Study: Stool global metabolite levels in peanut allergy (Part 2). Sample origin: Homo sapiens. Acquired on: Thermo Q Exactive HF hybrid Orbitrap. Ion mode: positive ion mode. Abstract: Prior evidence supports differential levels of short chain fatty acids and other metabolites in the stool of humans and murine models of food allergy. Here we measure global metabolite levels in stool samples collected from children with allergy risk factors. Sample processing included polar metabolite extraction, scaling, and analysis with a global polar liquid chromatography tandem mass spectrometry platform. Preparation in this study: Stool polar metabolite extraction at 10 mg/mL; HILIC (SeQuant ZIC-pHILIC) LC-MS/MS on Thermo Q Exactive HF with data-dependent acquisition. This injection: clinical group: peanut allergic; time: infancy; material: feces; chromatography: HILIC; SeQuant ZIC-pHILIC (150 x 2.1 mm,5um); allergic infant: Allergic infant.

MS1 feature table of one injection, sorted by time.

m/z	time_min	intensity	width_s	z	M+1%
132.1414	19.31	1.3e5	10	-	-
214.0900	19.31	1.1e5	25	-	-
337.1804	19.34	1.4e5	23	-	-
146.9810	19.34	1.3e5	11	-	-
358.1990	19.36	4.0e5	23	-	-
315.2019	19.36	1.6e5	21	1	26
132.0856	19.36	1.6e5	18	-	-
170.0988	19.36	1.2e5	28	-	-
147.1309	19.36	1.1e5	11	-	-
171.1499	19.38	1.9e5	10	-	-
213.0993	19.38	1.9e5	18	-	-
145.1341	19.38	1.7e5	36	-	-
171.1135	19.38	1.5e5	16	-	-
133.1107	19.38	1.4e5	21	-	-
112.0660	19.40	6.3e5	9	-	-
147.1450	19.42	5.9e5	23	-	-
137.1039	19.42	1.4e5	11	-	-
152.1285	19.42	1.3e5	31	-	-
98.0607	19.44	6.1e5	25	-	-
112.0669	19.44	3.7e5	7	-	-
147.0818	19.44	2.7e5	11	-	-
214.0920	19.44	1.0e5	31	-	-
112.1090	19.46	6.1e5	4	-	-
137.9843	19.46	1.1e5	7	-	-
112.1091	19.50	5.5e5	17	-	-
213.0994	19.50	1.3e5	16	1	24
246.1283	19.52	1.4e5	18	-	-
112.0661	19.54	5.0e5	11	1	6
146.9811	19.54	1.6e5	15	-	-
129.1029	19.54	1.1e5	8	-	-
246.1258	19.56	1.6e5	81	-	-
132.0861	19.56	1.3e5	11	-	-
234.0783	19.56	1.1e5	48	-	-
191.0772	19.60	3.4e5	8	1	7
191.1031	19.60	2.8e5	5	-	-
131.0903	19.60	1.2e5	7	-	-
99.0923	19.63	6.1e5	38	1	5
163.1334	19.63	1.3e5	21	-	-
111.0926	19.63	1.2e5	40	-	-
112.0666	19.69	3.7e5	6	-	-
191.0772	19.73	1.9e5	5	-	-
171.1497	19.73	1.6e5	14	-	-
112.1091	19.75	3.8e5	9	-	-
103.1236	19.75	2.3e5	32	-	-
74.0972	19.75	2.0e5	57	-	-
112.0655	19.78	3.4e5	4	1	7
146.9809	19.78	1.8e5	27	-	-
180.0449	19.78	1.4e5	10	-	-
137.9843	19.80	3.8e5	20	-	-
156.0773	19.80	2.5e5	27	-	-
152.1286	19.82	1.4e5	18	-	-
191.0774	19.82	1.2e5	9	-	-
171.1133	19.82	1.1e5	22	-	-
112.0659	19.84	3.4e5	10	-	-
162.9295	19.88	1.6e5	21	-	-
112.0670	19.88	1.5e5	5	-	-
202.9207	19.90	1.5e5	24	-	-
171.1497	19.90	1.3e5	8	-	-
112.1083	19.92	2.8e5	11	-	-
112.0660	19.96	3.3e5	9	-	-
137.9843	19.98	4.6e5	19	1	4
145.1342	19.98	1.5e5	7	1	4
202.9219	20.01	2.7e5	33	-	-
138.0918	20.01	2.5e5	19	-	-
96.9580	20.03	1.4e5	43	-	-
152.1287	20.05	1.4e5	15	-	-
130.0869	20.11	1.3e5	9	-	-
180.0450	20.13	2.7e5	9	-	-
168.9466	20.13	1.8e5	21	-	-
152.1286	20.13	1.3e5	25	-	-
115.0871	20.17	1.2e5	11	-	-
197.1014	20.20	2.8e5	8	1	8
202.9219	20.20	1.9e5	26	-	-
168.9465	20.20	1.8e5	23	-	-
112.0661	20.24	3.3e5	5	-	-
175.0778	20.24	2.4e5	13	-	-
163.1334	20.24	1.4e5	29	-	-
175.1599	20.28	2.2e5	13	1	10
112.0657	20.30	3.1e5	7	-	-
175.0768	20.30	3.0e5	7	-	-
219.1079	20.30	1.7e5	21	-	-
175.1609	20.34	2.9e5	15	1	8
184.1241	20.34	1.7e5	14	-	-
213.0993	20.36	1.4e5	64	-	-
219.0838	20.36	1.1e5	25	-	-
176.1165	20.38	6.2e5	22	1	5
197.1013	20.38	3.9e5	17	1	7
219.1096	20.38	2.1e5	22	1	8
150.0555	20.38	1.2e5	57	-	-
180.0447	20.40	4.0e5	39	-	-
112.1088	20.40	3.0e5	19	-	-
112.0666	20.40	2.7e5	6	-	-
171.1133	20.40	2.0e5	34	-	-
138.0919	20.40	1.8e5	15	-	-
163.1335	20.40	1.5e5	40	1	13
123.0558	20.40	1.2e5	27	-	-
145.1341	20.42	1.2e5	44	-	-
175.0783	20.45	2.3e5	7	-	-
182.0241	20.45	1.3e5	44	-	-
131.1184	20.47	4.7e5	138	-	-
255.0984	20.47	3.1e5	36	1	10
175.1616	20.49	2.1e5	21	-	-
184.1244	20.49	1.4e5	14	-	-
70.0660	20.49	1.1e5	23	-	-
101.1160	20.53	5.2e5	52	-	-
152.1287	20.53	1.5e5	23	-	-
96.9580	20.53	1.2e5	17	-	-
171.1133	20.55	1.4e5	8	-	-
112.0661	20.57	2.7e5	17	-	-
138.0919	20.57	1.6e5	22	-	-
121.0654	20.65	1.3e5	24	-	-
130.0979	20.67	7.7e5	32	1	2
127.0983	20.70	5.0e5	30	-	-
171.1134	20.70	1.8e5	6	-	-
96.9580	20.70	1.5e5	20	-	-
156.0774	20.70	1.4e5	13	-	-
128.0712	20.78	1.2e5	5	-	-
202.9220	20.80	3.2e5	25	-	-
128.0712	20.84	1.1e5	5	-	-
112.0663	20.87	2.2e5	21	1	10
202.9217	20.89	3.0e5	9	-	-
112.1090	20.93	1.9e5	9	1	5
112.0653	20.97	1.4e5	8	-	-
163.1334	21.04	1.4e5	18	1	9
112.1096	21.04	1.3e5	5	-	-
161.1076	21.10	1.1e5	9	-	-
156.0774	21.10	1.1e5	8	-	-
138.0919	21.12	1.5e5	27	-	-
121.0654	21.12	1.3e5	66	-	-
136.9504	21.12	1.1e5	20	-	-
145.1341	21.12	1.0e5	23	-	-
112.0658	21.15	1.7e5	13	-	-
72.0816	21.15	1.2e5	28	-	-
189.1794	21.15	1.2e5	23	-	-
171.1133	21.21	1.7e5	42	-	-
112.0660	21.25	1.6e5	5	-	-
152.1287	21.25	1.4e5	8	-	-
145.1341	21.27	1.1e5	22	-	-
146.9809	21.32	2.0e5	50	-	-
112.0659	21.36	1.5e5	6	1	12
112.1091	21.38	1.4e5	9	-	-
138.0919	21.38	1.3e5	10	-	-
72.0816	21.38	1.2e5	14	-	-
203.9563	21.40	1.4e5	74	-	-
112.1093	21.46	1.4e5	14	-	-
163.1333	21.55	1.7e5	22	-	-
72.0816	21.57	1.3e5	7	-	-
138.0919	21.59	1.2e5	44	1	8
112.0660	21.62	1.4e5	40	-	-
74.0608	21.68	1.4e5	193	-	-
112.1085	21.70	1.3e5	14	-	-
72.0816	21.72	1.3e5	6	-	-
202.1920	21.79	1.6e5	36	-	-
182.0242	21.79	1.2e5	39	-	-
145.1341	21.83	1.0e5	36	-	-
130.0981	21.90	1.3e5	17	-	-
203.9561	21.92	1.6e5	19	-	-
146.9808	21.94	2.6e5	73	-	-
152.1286	21.94	1.4e5	48	-	-
88.0876	21.94	1.3e5	29	-	-
112.0666	21.94	1.1e5	5	1	16
112.1089	21.98	1.3e5	24	-	-
236.1842	22.07	4.8e5	64	-	-
112.0658	22.07	1.1e5	5	-	-
202.1921	22.09	1.4e5	9	-	-
112.1092	22.11	1.0e5	7	-	-
203.9562	22.15	1.4e5	21	-	-
112.0660	22.22	1.0e5	7	-	-
203.9560	22.24	1.6e5	23	-	-
182.0242	22.24	1.1e5	31	-	-
213.0985	22.37	1.1e5	17	-	-
216.2075	22.48	1.2e5	58	-	-
203.9562	22.69	1.5e5	28	-	-
213.0990	22.69	1.3e5	24	-	-
145.1341	22.71	1.1e5	41	-	-
213.0988	22.89	1.2e5	9	1	11
152.1286	23.00	2.5e5	128	-	-
145.1089	23.00	1.5e5	27	-	-
213.0987	23.02	1.2e5	25	-	-
145.0847	23.06	1.0e5	59	-	-
203.9562	23.10	1.7e5	53	-	-
136.9504	23.12	1.4e5	128	-	-
162.9295	23.32	3.3e5	265	-	-
213.0989	23.38	1.3e5	26	-	-
96.9580	23.41	2.4e5	388	-	-
137.9842	23.52	7.8e5	410	-	-
136.9503	23.86	1.4e5	107	-	-
203.9561	23.92	1.7e5	49	-	-
213.0989	23.92	1.4e5	40	1	9
189.1794	23.95	5.7e5	169	1	1
163.1333	23.99	2.0e5	189	1	6
146.9808	24.01	2.7e5	110	-	-
180.0449	24.05	4.5e5	206	-	-
147.1133	24.05	1.1e5	40	-	-
104.0712	24.19	5.0e5	402	-	-
74.0609	24.19	1.3e5	123	-	-
213.0986	24.25	1.5e5	19	-	-
152.1286	24.40	1.6e5	13	-	-
202.1918	24.53	7.4e5	183	-	-
146.9808	24.53	2.8e5	101	-	-
